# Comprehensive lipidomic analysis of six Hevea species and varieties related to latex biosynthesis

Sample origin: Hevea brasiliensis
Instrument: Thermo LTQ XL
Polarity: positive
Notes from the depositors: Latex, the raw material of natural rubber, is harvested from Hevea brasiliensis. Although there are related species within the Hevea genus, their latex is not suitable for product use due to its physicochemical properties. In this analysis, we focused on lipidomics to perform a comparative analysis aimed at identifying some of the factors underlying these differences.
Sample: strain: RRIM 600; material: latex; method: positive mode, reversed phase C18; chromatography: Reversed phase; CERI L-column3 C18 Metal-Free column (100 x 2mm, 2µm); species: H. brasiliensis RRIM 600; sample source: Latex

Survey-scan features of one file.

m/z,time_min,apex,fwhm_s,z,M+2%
299.1,0.16,3.9e3,10,-,-
341.1,0.18,3.0e3,6,-,-
1181.1,0.19,1.9e3,5,-,-
415.0,0.27,5.8e3,4,-,-
223.2,0.32,1.4e3,3,-,-
341.1,0.40,3.3e3,12,-,-
429.1,0.51,4.6e3,35,-,-
341.1,0.53,3.9e3,15,-,-
382.0,0.60,2.0e3,6,-,-
430.1,0.65,1.5e3,6,-,-
503.1,0.67,4.0e3,43,-,-
503.1,0.69,2.8e3,8,-,-
219.1,0.77,1.8e3,5,-,-
281.2,0.81,1.8e3,8,-,-
341.1,0.84,3.2e3,8,-,-
429.1,0.85,5.3e3,5,-,-
1146.6,0.87,2.8e3,13,-,-
299.1,0.91,5.3e3,81,-,-
341.1,0.91,3.2e3,10,-,-
223.1,0.96,2.3e3,8,-,-
1129.9,1.02,5.7e3,53,-,-
221.1,1.06,4.7e3,41,-,-
1129.9,1.09,4.6e3,13,-,-
485.4,1.15,4.2e3,13,-,-
341.1,1.30,3.0e3,50,-,-
743.4,1.33,5.6e3,12,-,-
298.2,1.33,4.2e3,12,-,-
857.5,1.33,3.3e3,8,-,-
202.1,1.33,2.6e3,25,-,-
385.2,1.33,2.5e3,13,-,-
499.3,1.33,2.5e3,23,-,-
1146.6,1.41,2.7e3,39,-,-
657.4,1.41,2.1e3,6,-,-
266.0,1.41,1.5e3,16,-,-
503.2,1.50,4.5e3,9,-,-
359.0,1.52,4.2e3,71,-,-
467.3,1.56,3.3e3,9,-,-
221.1,1.61,3.4e3,6,-,-
221.1,1.75,3.9e3,7,-,-
1146.6,1.85,3.1e3,19,-,-
359.0,1.87,3.4e3,15,-,-
341.1,1.89,3.7e3,8,-,-
221.1,1.93,3.9e3,13,-,-
341.1,1.96,3.2e3,14,-,-
1129.9,2.02,5.4e3,49,-,-
503.1,2.09,2.7e3,15,-,-
359.0,2.16,4.2e3,32,-,-
882.6,2.17,2.2e3,6,-,-
850.5,2.21,5.1e3,33,-,-
503.1,2.24,2.6e3,8,-,-
851.5,2.25,3.3e3,17,-,-
1129.9,2.34,5.5e3,24,-,-
503.1,2.34,4.4e3,6,-,-
429.1,2.36,4.6e3,35,-,-
503.1,2.39,6.3e3,13,-,-
415.2,2.39,3.6e3,6,-,-
223.1,2.43,2.1e3,6,-,-
1146.6,2.44,2.6e3,20,-,-
504.2,2.48,2.9e3,11,-,-
567.4,2.52,5.8e3,11,-,-
1129.9,2.56,5.9e3,78,-,-
219.2,2.57,2.5e3,4,-,-
617.4,2.58,5.3e3,7,-,-
209.1,2.58,1.8e3,9,-,-
1146.6,2.59,2.4e3,8,-,-
299.1,2.60,6.3e3,73,-,-
341.1,2.61,3.5e3,18,-,-
235.3,2.61,1.5e3,6,-,-
1181.1,2.63,2.0e3,6,-,-
503.1,2.68,5.1e3,14,-,-
429.1,2.70,4.2e3,27,-,-
221.1,2.70,4.2e3,57,-,-
1146.6,2.78,2.5e3,20,-,-
460.3,2.89,6.2e3,10,-,-
263.1,2.89,5.7e3,10,-,-
432.2,2.90,3.5e3,10,-,-
359.0,2.91,3.6e3,17,-,-
207.1,2.91,3.1e3,15,-,-
341.1,3.02,3.5e3,21,-,-
203.1,3.07,2.2e3,12,-,-
221.1,3.18,3.8e3,18,-,-
416.2,3.23,6.3e3,12,-,-
223.0,3.31,2.3e3,9,-,-
416.2,3.38,4.0e3,14,-,-
341.1,3.45,3.2e3,10,-,-
1303.3,3.49,1.8e3,9,-,-
341.1,3.55,3.8e3,9,-,-
416.2,3.56,2.2e3,8,-,-
225.1,3.56,2.0e3,9,-,-
415.0,3.66,6.4e3,7,-,-
341.1,3.67,3.4e3,6,-,-
503.1,3.69,2.7e3,3,-,-
503.1,3.74,2.5e3,10,-,-
1146.6,3.75,2.9e3,24,-,-
359.0,3.81,3.9e3,68,-,-
438.2,3.84,3.0e3,13,-,-
341.1,3.86,3.8e3,4,-,-
1163.6,3.89,1.5e3,5,-,-
341.1,3.95,3.1e3,10,-,-
203.1,3.95,1.7e3,3,-,-
223.0,3.97,2.2e3,10,-,-
415.2,4.00,3.6e3,4,-,-
503.1,4.04,2.8e3,21,-,-
225.0,4.09,2.1e3,6,-,-
221.1,4.11,4.2e3,56,-,-
281.0,4.12,4.1e3,16,-,-
341.1,4.21,4.0e3,7,-,-
221.1,4.23,4.3e3,15,-,-
341.1,4.23,3.2e3,7,-,-
1163.6,4.28,2.0e3,6,-,-
503.1,4.31,3.6e3,15,-,-
341.1,4.33,3.9e3,6,-,-
341.1,4.42,3.2e3,10,-,-
1146.6,4.42,3.0e3,41,-,-
415.0,4.43,6.0e3,50,-,-
503.1,4.49,3.2e3,14,-,-
359.0,4.53,4.0e3,57,-,-
429.1,4.59,4.5e3,77,-,-
221.1,4.60,4.0e3,8,-,-
341.1,4.60,3.7e3,22,-,-
503.1,4.68,3.4e3,16,-,-
1146.6,4.78,2.9e3,16,-,-
223.1,4.90,2.2e3,14,-,-
341.1,5.03,2.9e3,10,-,-
503.1,5.04,3.9e3,8,-,-
281.1,5.06,4.0e3,47,-,-
503.1,5.13,3.5e3,3,-,-
221.1,5.14,4.2e3,15,-,-
341.1,5.18,2.7e3,9,-,-
503.1,5.21,3.3e3,20,-,-
503.1,5.23,3.8e3,10,-,-
219.1,5.23,2.3e3,7,-,-
223.0,5.26,2.1e3,6,-,-
225.1,5.28,2.1e3,6,-,-
416.0,5.32,1.8e3,6,-,-
341.1,5.38,3.6e3,18,-,-
281.1,5.42,2.7e3,24,-,-
359.0,5.53,3.7e3,43,-,-
503.1,5.54,3.2e3,17,-,-
219.2,5.57,1.4e3,4,-,-
503.1,5.60,3.3e3,27,-,-
341.1,5.62,3.6e3,11,-,-
221.1,5.67,3.5e3,33,-,-
356.0,5.81,2.2e3,6,-,-
341.1,5.92,3.5e3,20,-,-
299.1,5.94,5.7e3,20,-,-
223.1,5.96,2.7e3,13,-,-
221.1,5.98,4.4e3,17,-,-
503.1,6.05,4.1e3,21,-,-
1146.6,6.06,3.1e3,84,-,-
223.1,6.11,2.2e3,7,-,-
281.1,6.23,4.0e3,64,-,-
221.1,6.23,3.8e3,17,-,-
341.1,6.23,3.6e3,9,-,-
359.0,6.24,2.9e3,6,-,-
1181.1,6.31,1.8e3,3,-,-
214.9,6.37,1.2e3,6,-,-
359.0,6.39,3.4e3,8,-,-
341.1,6.41,3.3e3,15,-,-
281.2,6.46,2.3e3,12,-,-
1163.6,6.56,1.8e3,8,-,-
1129.9,6.59,5.9e3,204,-,-
1146.6,6.63,2.6e3,29,-,-
1106.6,6.67,3.8e3,486,-,-
281.1,6.67,2.0e3,7,-,-
219.2,6.68,2.2e3,6,-,-
1303.2,6.69,2.1e3,7,-,-
415.2,6.69,1.9e3,6,-,-
355.1,6.71,5.9e3,5,-,-
583.2,6.71,2.5e3,7,-,-
221.1,6.73,3.5e3,33,-,-
341.1,6.80,4.1e3,3,-,-
219.2,6.81,1.8e3,8,-,-
355.1,6.84,6.2e3,11,-,-
341.1,6.85,3.9e3,13,-,-
583.2,6.87,2.9e3,6,-,-
790.4,6.92,2.4e3,4,-,-
519.1,6.94,2.2e3,4,-,-
382.0,6.94,1.7e3,5,-,-
203.2,6.99,1.5e3,6,-,-
221.1,7.05,3.9e3,8,-,-
583.2,7.06,3.2e3,4,-,-
519.1,7.10,2.5e3,6,-,-
219.2,7.12,2.4e3,3,-,-
583.2,7.15,2.9e3,8,-,-
299.1,7.17,4.8e3,47,-,-
223.1,7.20,2.7e3,19,-,-
503.1,7.21,6.5e3,37,1,-
341.1,7.21,4.1e3,13,-,-
583.2,7.28,4.0e3,29,-,-
790.4,7.30,2.4e3,6,-,-
504.2,7.30,2.3e3,4,-,-
299.1,7.31,4.4e3,22,-,-
341.1,7.31,3.6e3,6,-,-
221.1,7.31,3.6e3,10,-,-
1146.6,7.34,3.1e3,27,-,-
281.1,7.35,2.2e3,4,-,-
1106.7,7.38,3.4e3,5,-,-
219.2,7.38,2.2e3,13,-,-
519.1,7.39,3.3e3,39,-,-
790.4,7.41,2.3e3,6,-,-
504.2,7.42,3.9e3,11,-,-
1129.9,7.44,5.7e3,127,-,-
223.0,7.44,3.3e3,8,-,-
221.1,7.46,3.6e3,17,-,-
225.1,7.48,3.3e3,6,-,-
429.1,7.52,5.2e3,16,-,-
203.2,7.58,1.5e3,6,-,-
595.2,7.65,4.7e3,38,-,-
221.1,7.65,3.0e3,6,-,-
281.0,7.68,4.2e3,50,-,-
223.1,7.70,3.4e3,27,-,-
341.1,7.75,4.3e3,9,-,-
219.2,7.77,2.1e3,6,-,-
532.3,7.80,2.9e3,17,-,-
203.1,7.81,3.0e3,4,-,-
429.1,7.83,4.4e3,8,-,-
299.1,7.84,6.0e3,23,-,-
341.1,7.85,4.1e3,10,-,-
519.2,7.91,2.2e3,4,-,-
1163.7,7.95,1.7e3,6,-,-
219.2,7.96,2.2e3,10,-,-
341.1,7.98,3.0e3,3,-,-
223.1,7.99,3.9e3,15,-,-
487.3,8.02,3.7e3,15,-,-
341.1,8.04,4.7e3,3,-,-
532.3,8.04,3.5e3,10,-,-
225.0,8.06,1.8e3,5,-,-
519.1,8.08,4.0e3,15,-,-
221.1,8.09,3.9e3,21,-,-
596.2,8.12,3.0e3,23,-,-
504.1,8.12,2.8e3,28,-,-
497.2,8.15,2.1e3,11,-,-
341.1,8.16,5.0e3,11,-,-
1146.6,8.18,2.9e3,40,-,-
532.3,8.20,3.7e3,10,-,-
299.1,8.22,5.9e3,38,-,-
583.2,8.24,3.9e3,32,-,-
341.1,8.26,4.6e3,3,-,-
281.1,8.29,2.4e3,8,-,-
219.2,8.29,2.1e3,6,-,-
621.2,8.31,2.2e3,5,-,-
745.3,8.33,2.8e3,21,-,-
497.2,8.37,2.7e3,15,-,-
583.2,8.38,3.9e3,8,-,-
221.1,8.39,4.5e3,25,-,-
503.2,8.46,5.5e3,6,-,-
359.0,8.49,4.8e3,29,-,-
791.4,8.49,2.8e3,6,-,-
487.3,8.51,4.8e3,16,-,-
341.1,8.55,4.5e3,10,-,-
1146.6,8.55,2.9e3,25,-,-
401.1,8.59,2.1e3,17,-,-
341.1,8.60,3.4e3,3,-,-
225.1,8.62,2.4e3,13,-,-
504.1,8.67,2.6e3,15,-,-
1010.5,8.67,1.7e3,7,-,-
219.2,8.70,2.3e3,8,-,-
528.4,8.74,3.9e3,11,-,-
221.1,8.76,3.8e3,12,-,-
487.3,8.77,4.8e3,24,-,-
552.4,8.77,2.6e3,12,-,-
341.1,8.80,4.9e3,14,-,-
791.4,8.81,3.9e3,39,-,-
415.0,8.84,5.8e3,20,-,-
621.2,8.87,2.0e3,6,-,-
583.2,8.88,4.1e3,6,-,-
203.1,8.88,1.6e3,9,-,-
281.2,8.89,2.1e3,21,-,-
596.2,8.91,4.2e3,113,-,-
219.2,8.91,2.5e3,5,-,-
431.2,8.93,2.1e3,6,-,-
1031.5,8.96,3.3e3,8,-,-
762.3,8.98,5.7e3,68,-,-
299.1,8.99,5.8e3,22,-,-
1010.5,9.05,3.0e3,18,-,-
221.1,9.08,3.6e3,22,-,-
341.1,9.13,4.3e3,22,-,-
557.3,9.13,3.5e3,17,-,-
258.1,9.16,5.0e3,12,-,-
613.3,9.16,3.0e3,8,-,-
639.4,9.16,2.6e3,9,-,-
717.3,9.21,6.0e3,7,-,-
745.3,9.21,4.5e3,120,-,-
359.0,9.21,4.0e3,30,-,-
671.3,9.21,3.6e3,11,-,-
571.4,9.23,5.3e3,13,-,-
550.4,9.23,3.9e3,8,-,-
281.0,9.25,4.6e3,29,-,-
1031.5,9.30,3.9e3,41,1,-
503.1,9.33,5.9e3,25,-,-
767.3,9.36,3.2e3,23,-,-
219.2,9.41,2.9e3,10,-,-
487.3,9.47,6.5e3,38,-,-
640.2,9.50,2.8e3,7,-,-
415.1,9.52,2.6e3,24,-,-
209.1,9.53,1.7e3,8,-,-
639.2,9.56,5.2e3,125,-,-
431.2,9.57,2.5e3,6,-,-
219.1,9.57,2.4e3,8,-,-
429.1,9.64,5.5e3,58,-,-
203.2,9.64,1.9e3,9,-,-
621.2,9.67,3.4e3,64,-,-
401.1,9.67,2.1e3,13,-,-
341.1,9.68,5.6e3,34,-,-
488.3,9.68,3.2e3,29,-,-
431.2,9.70,4.5e3,17,-,-
439.3,9.76,6.3e3,10,-,-
503.1,9.76,5.8e3,12,-,-
265.3,9.76,3.9e3,12,-,-
1181.1,9.76,2.0e3,15,-,-
371.1,9.79,2.2e3,19,-,-
1146.6,9.83,2.8e3,76,-,-
283.3,9.89,4.2e3,12,-,-
331.2,9.89,2.9e3,24,-,-
994.4,9.94,3.4e3,22,-,-
503.1,9.95,5.4e3,12,-,-
762.3,9.95,3.3e3,40,-,-
597.3,9.97,2.7e3,14,-,-
1129.9,9.98,5.8e3,79,-,-
225.0,9.98,3.2e3,13,-,-
311.3,10.01,4.8e3,15,-,-
497.2,10.09,4.5e3,74,-,-
1015.4,10.09,3.0e3,23,-,-
341.1,10.10,4.3e3,10,-,-
1297.6,10.10,3.7e3,25,-,-
993.4,10.13,4.9e3,26,-,-
746.4,10.13,2.3e3,6,-,-
1012.5,10.15,6.1e3,42,-,-
1296.6,10.15,3.5e3,16,-,-
209.1,10.15,3.4e3,32,-,-
401.1,10.16,3.1e3,27,-,-
431.2,10.17,3.7e3,19,-,-
1279.6,10.21,2.9e3,15,-,-
331.2,10.21,2.9e3,27,-,-
594.6,10.24,3.0e3,20,-,-
341.1,10.29,5.0e3,21,-,-
219.2,10.43,2.2e3,20,-,-
223.1,10.44,5.0e3,30,-,-
621.2,10.50,3.3e3,24,-,-
249.2,10.50,1.5e3,26,-,-
371.1,10.52,4.1e3,48,-,-
331.2,10.52,3.3e3,9,-,-
1163.6,10.52,2.3e3,12,-,-
214.7,10.52,1.3e3,12,-,-
579.2,10.54,2.8e3,27,-,-
359.0,10.55,4.1e3,64,-,-
481.3,10.59,5.9e3,11,-,-
429.1,10.59,5.6e3,23,-,-
339.3,10.59,5.6e3,12,-,-
221.1,10.59,4.3e3,101,-,-
416.0,10.63,2.8e3,27,-,-
1012.5,10.66,3.0e3,14,-,-
209.1,10.67,2.1e3,12,-,-
341.1,10.69,4.6e3,7,-,-
697.2,10.72,2.7e3,9,-,-
1287.6,10.76,4.1e3,19,-,-
341.1,10.77,4.8e3,16,-,-
1146.6,10.77,2.2e3,47,-,-
731.2,10.77,2.1e3,7,-,-
519.2,10.79,2.8e3,7,-,-
331.2,10.79,2.6e3,5,-,-
1286.6,10.81,5.6e3,11,-,-
621.2,10.81,3.1e3,9,-,-
1264.5,10.83,2.1e3,11,-,-
759.2,10.83,1.8e3,12,-,-
223.1,10.84,5.1e3,15,-,-
401.1,10.87,3.4e3,21,-,-
219.2,10.94,4.0e3,49,-,-
745.3,10.94,4.0e3,55,-,-
359.0,10.97,4.5e3,16,-,-
579.1,10.97,1.9e3,10,-,-
256.3,10.98,4.0e3,10,-,-
209.1,10.98,2.4e3,10,-,-
331.2,10.98,2.2e3,9,-,-
531.3,11.02,2.6e3,7,-,-
574.5,11.06,4.1e3,34,-,-
702.5,11.08,4.2e3,8,-,-
487.3,11.09,3.3e3,38,-,-
675.4,11.11,3.2e3,6,-,-
579.2,11.11,1.6e3,13,-,-
519.2,11.15,2.5e3,16,-,-
504.2,11.19,2.6e3,14,-,-
453.3,11.23,4.9e3,8,-,-
762.3,11.23,3.3e3,44,-,-
339.3,11.23,2.2e3,8,-,-
596.2,11.23,2.2e3,11,-,-
519.2,11.24,3.2e3,26,-,-
341.1,11.26,5.0e3,6,-,-
349.2,11.28,3.8e3,12,-,-
574.6,11.28,3.6e3,14,-,-
791.3,11.31,1.9e3,15,-,-
1507.7,11.40,6.0e3,16,1,-
723.6,11.40,4.2e3,8,-,-
209.1,11.40,3.0e3,19,-,-
497.2,11.41,5.3e3,17,-,-
341.1,11.41,4.7e3,7,-,-
356.1,11.41,2.9e3,32,-,-
225.0,11.41,2.8e3,24,-,-
1146.6,11.44,2.7e3,48,-,-
